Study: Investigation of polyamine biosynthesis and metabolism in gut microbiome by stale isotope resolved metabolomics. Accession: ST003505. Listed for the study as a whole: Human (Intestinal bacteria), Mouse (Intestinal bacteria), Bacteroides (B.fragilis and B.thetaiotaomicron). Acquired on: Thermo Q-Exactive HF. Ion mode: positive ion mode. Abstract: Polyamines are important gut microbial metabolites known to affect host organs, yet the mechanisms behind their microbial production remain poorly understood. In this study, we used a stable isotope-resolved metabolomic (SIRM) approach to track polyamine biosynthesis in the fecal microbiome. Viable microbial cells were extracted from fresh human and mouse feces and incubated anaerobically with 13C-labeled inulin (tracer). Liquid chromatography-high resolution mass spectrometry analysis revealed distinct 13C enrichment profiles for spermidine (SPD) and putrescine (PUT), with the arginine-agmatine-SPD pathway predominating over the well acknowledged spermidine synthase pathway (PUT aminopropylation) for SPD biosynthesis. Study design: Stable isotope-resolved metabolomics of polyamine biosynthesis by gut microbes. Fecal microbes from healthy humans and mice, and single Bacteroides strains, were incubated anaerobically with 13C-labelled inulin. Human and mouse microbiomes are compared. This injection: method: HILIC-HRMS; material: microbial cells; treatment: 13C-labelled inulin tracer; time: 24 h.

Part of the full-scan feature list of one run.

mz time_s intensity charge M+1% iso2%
133.0858 35 1.1e6 - - -
75.1003 35 5.8e5 - - -
266.2433 35 4.8e5 1 16 -
168.0686 35 2.8e5 - - -
239.2244 35 2.3e5 - - -
127.0978 35 2.3e5 - - -
59.0498 36 9.5e5 - - -
101.0601 36 8.6e5 - - -
87.0444 36 2.9e5 - - -
89.0600 36 2.0e5 - - -
118.1226 36 1.9e6 - - -
136.0213 36 1.4e6 - - -
89.1078 36 4.1e5 - - -
90.0918 36 3.6e5 - - -
158.1650 36 1.3e6 1 13 -
160.1717 36 9.7e5 1 12 10
103.1250 36 3.8e5 - - -
62.9825 36 3.7e5 - - -
162.9067 36 3.3e5 - - -
324.2165 36 2.1e5 1 27 -
78.9563 36 2.0e5 - - -
136.0214 38 1.5e6 - - -
144.9273 38 4.6e5 - - -
73.0655 38 2.3e6 - - -
118.1227 38 1.8e6 - - -
133.0858 38 1.7e6 1 8 -
171.1490 38 1.3e6 - - -
88.0762 38 7.0e5 - - -
102.0918 38 6.3e5 - - -
79.0218 38 4.2e5 - - -
72.0815 38 3.8e5 - - -
102.1550 38 3.8e5 1 4 -
62.9825 38 3.7e5 - - -
104.0708 38 3.0e5 - - -
99.0809 38 2.6e5 - - -
103.1250 39 2.9e5 1 10 -
146.1650 39 2.0e5 - - -
80.0500 39 2.6e6 1 8 -
136.0214 40 1.5e6 - - -
74.0608 40 2.1e6 - - -
